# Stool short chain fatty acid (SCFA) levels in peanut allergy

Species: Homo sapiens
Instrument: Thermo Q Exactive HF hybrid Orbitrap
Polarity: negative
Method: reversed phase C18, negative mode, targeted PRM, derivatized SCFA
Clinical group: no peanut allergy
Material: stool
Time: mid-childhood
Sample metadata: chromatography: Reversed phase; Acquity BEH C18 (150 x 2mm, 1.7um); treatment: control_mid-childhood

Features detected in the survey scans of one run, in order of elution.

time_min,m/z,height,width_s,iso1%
10.10,201.0969,5.6e4,6,-
10.11,252.0738,1.1e5,71,-
10.11,167.0646,1.0e5,79,-
10.11,172.0719,9.1e4,6,-
10.11,175.0506,8.9e4,22,-
10.11,268.1317,8.4e4,15,-
10.11,328.1528,7.5e4,8,-
10.11,174.0858,7.1e4,10,-
10.11,231.9314,7.1e4,8,-
10.11,251.0900,6.7e4,4,-
10.11,213.0626,6.6e4,6,-
10.12,381.1432,8.9e4,53,-
10.12,200.0824,7.9e4,10,-
10.12,315.1325,7.8e4,44,-
10.12,334.1169,7.5e4,6,-
10.13,324.1326,8.6e4,15,-
10.13,182.0927,8.3e4,26,-
10.13,268.1204,6.4e4,10,-
10.13,276.1215,6.4e4,6,-
10.14,322.1422,9.4e4,22,-
10.15,302.1258,6.6e4,3,-
10.17,167.0930,5.8e4,3,-
10.18,153.0489,9.1e4,111,-
10.18,377.1483,6.7e4,3,-
10.18,303.1111,6.1e4,5,-
10.18,263.1262,6.1e4,2,-
10.18,172.0720,5.9e4,3,-
10.18,164.9264,5.9e4,5,-
10.19,297.1530,1.2e5,58,-
10.19,160.0871,7.7e4,11,-
10.19,295.1160,7.5e4,7,-
10.23,301.1419,8.1e4,14,-
10.24,242.1158,8.5e4,10,-
10.25,174.0858,8.3e4,8,-
10.25,380.1591,7.7e4,7,-
10.25,255.1101,7.5e4,9,-
10.25,161.0653,6.2e4,10,-
10.25,296.1002,6.1e4,4,-
10.25,301.1168,8.1e4,23,-
10.26,210.0516,1.3e5,21,-
10.26,285.1218,6.7e4,6,-
10.26,189.0604,6.7e4,12,-
10.28,315.1325,7.9e4,11,-
10.28,170.0351,7.4e4,17,-
10.29,264.9917,9.8e4,10,-
10.29,184.0276,5.8e4,7,-
10.30,383.1588,7.0e4,11,-
10.31,251.0686,8.0e4,15,-
10.33,251.0900,8.3e4,12,-
10.33,281.0897,8.0e4,6,-
10.33,344.1113,7.6e4,31,-
10.34,174.0494,9.5e4,24,-
10.34,281.0794,9.3e4,5,-
10.34,303.1111,7.9e4,12,-
10.34,231.0630,7.8e4,21,-
10.34,177.0662,7.8e4,11,-
10.34,319.1062,7.7e4,4,-
10.34,166.0249,7.5e4,14,-
10.34,165.0296,7.1e4,9,-
10.35,243.0630,6.9e4,9,-
10.36,221.0869,7.0e4,8,-
10.36,350.1372,6.7e4,3,-
10.37,263.1262,7.5e4,11,-
10.38,363.1326,8.8e4,16,-
10.38,274.1311,7.2e4,7,-
10.38,380.1591,6.6e4,9,-
10.39,229.1091,8.3e4,34,-
10.39,209.0828,7.9e4,20,-
10.39,256.1030,7.5e4,6,-
10.39,385.1381,7.2e4,5,-
10.39,168.0558,6.3e4,4,-
10.40,185.0575,1.2e5,66,-
10.40,266.0795,1.0e5,81,-
10.40,227.0572,7.7e4,19,-
10.40,334.1168,7.3e4,11,-
10.41,360.1328,5.7e4,4,-
10.42,216.9654,5.0e5,4,-
10.42,218.9625,1.6e5,5,-
10.42,156.0769,6.9e4,21,-
10.43,296.1002,7.9e4,5,-
10.47,192.9282,6.2e4,5,-
10.48,202.0809,8.8e4,14,-
10.48,242.1158,8.4e4,13,-
10.48,159.0401,7.7e4,5,-
10.48,154.0248,7.4e4,3,-
10.48,317.1267,6.8e4,4,-
10.50,332.1476,7.2e4,4,-
10.50,383.1588,6.9e4,9,-
10.51,263.0787,8.5e4,24,-
10.51,163.0251,8.2e4,18,-
10.51,269.0896,7.5e4,3,-
10.51,161.0558,6.3e4,9,-
10.51,210.0992,5.6e4,5,-
10.52,254.0897,1.3e5,90,-
10.52,199.0833,8.7e4,6,-
10.52,268.1204,8.5e4,21,-
10.52,281.0898,8.4e4,18,-
10.52,302.1258,8.3e4,28,-
10.52,350.1372,8.1e4,4,-
10.52,165.0297,8.1e4,17,-
10.52,340.1528,7.8e4,14,-
10.52,382.1383,7.1e4,6,-
10.52,282.1209,6.7e4,5,-
10.52,320.1370,6.6e4,5,-
10.53,244.1030,9.5e4,29,-
10.53,229.0920,9.0e4,28,-
10.53,360.1427,8.1e4,14,-
10.53,341.1116,7.3e4,10,-
10.53,170.0351,7.2e4,15,-
10.54,256.1031,9.0e4,14,-
10.54,263.1262,8.9e4,4,-
10.54,205.0918,8.9e4,32,-
10.54,392.1592,8.8e4,38,-
10.54,251.0899,8.0e4,5,-
10.54,182.0927,7.9e4,6,-
10.54,203.1045,7.6e4,6,-
10.54,242.0873,7.3e4,11,-
10.54,340.1276,7.2e4,4,-
10.54,201.0968,6.8e4,10,-
10.58,360.1329,7.9e4,8,-
10.59,198.0667,7.8e4,9,-
10.59,285.1219,7.2e4,18,-
10.60,251.0686,8.3e4,12,-
10.60,334.1168,7.2e4,5,-
10.60,319.1425,5.7e4,5,-
10.61,174.0494,9.0e4,20,-
10.61,345.1318,8.8e4,24,-
10.61,319.1062,7.9e4,12,-
10.61,210.0516,7.6e4,15,-
10.61,173.0574,7.6e4,6,-
10.61,364.1279,7.6e4,5,-
10.61,334.1269,7.4e4,15,-
10.61,350.1373,7.4e4,6,-
10.61,161.0653,7.4e4,11,-
10.61,189.0605,7.0e4,16,-
10.61,367.1638,6.7e4,7,-
10.61,295.1159,6.4e4,5,-
10.61,188.0673,6.4e4,3,-
10.61,239.1148,6.3e4,5,-
10.62,303.1112,7.9e4,7,-
10.63,274.1311,6.6e4,5,-
10.63,166.0249,6.2e4,13,-
10.64,296.1000,7.4e4,10,-
10.64,174.0858,7.2e4,6,-
10.64,175.0507,6.7e4,7,-
10.65,301.1418,8.6e4,17,-
10.65,200.0824,8.3e4,16,-
10.65,221.0869,7.8e4,10,-
10.65,338.1484,7.6e4,4,-
10.65,317.1269,7.6e4,8,-
10.65,255.1102,7.5e4,7,-
10.65,340.1275,7.2e4,8,-
10.65,352.1529,6.6e4,5,-
10.66,251.0898,7.5e4,8,-
10.68,396.1538,8.3e4,9,-
10.68,153.0489,8.0e4,11,-
10.68,268.1204,7.7e4,4,-
10.68,315.1325,7.6e4,14,-
10.68,332.1378,6.5e4,7,-
10.68,167.0929,6.5e4,8,-
10.69,209.0828,9.8e4,14,-
10.69,299.1009,7.4e4,23,-
10.69,173.0575,7.3e4,6,-
10.69,291.0849,6.9e4,5,-
10.69,154.0248,6.5e4,6,-
10.69,360.1329,5.9e4,4,-
10.70,274.1311,7.7e4,11,-
10.70,177.0662,7.7e4,19,-
10.70,307.1425,7.5e4,3,-
10.70,163.0981,7.5e4,6,-
10.70,156.0769,7.1e4,4,-
10.70,188.0671,5.9e4,3,-
10.75,326.1879,7.1e4,4,-
10.76,199.0834,7.6e4,5,-
10.76,182.0928,6.1e4,4,-
10.77,345.1319,9.8e4,11,-
10.77,374.1484,8.6e4,4,-
10.77,341.1116,8.1e4,6,-
10.77,372.1428,7.3e4,11,-
10.79,376.1641,7.5e4,5,-
10.80,156.0769,6.3e4,6,-
10.81,230.0873,6.4e4,9,-
10.82,349.1169,8.7e4,29,-
10.82,308.1005,8.0e4,14,-
10.82,313.1420,7.2e4,6,-
10.82,334.1270,7.1e4,7,-
10.82,331.1273,6.3e4,5,-
10.83,317.1268,8.0e4,6,-
10.83,360.1329,7.8e4,7,-
10.83,151.0251,7.6e4,4,-
10.84,268.1205,8.3e4,6,-
10.84,340.1527,7.8e4,6,-
10.84,408.1542,7.6e4,4,-
10.84,364.1279,7.1e4,6,-
10.85,360.1429,9.0e4,17,-
10.85,325.1532,8.3e4,6,-
10.85,344.1114,6.6e4,9,-
10.85,162.0857,6.4e4,7,-
10.87,303.1112,8.1e4,4,-
10.89,319.1426,7.5e4,4,-
10.90,250.1197,6.0e5,5,10
10.90,251.0897,7.0e4,4,-
10.90,184.0277,5.7e4,4,-
10.91,173.0575,7.6e4,4,-
10.91,375.1434,6.3e4,4,-
10.92,396.1540,7.0e4,8,-
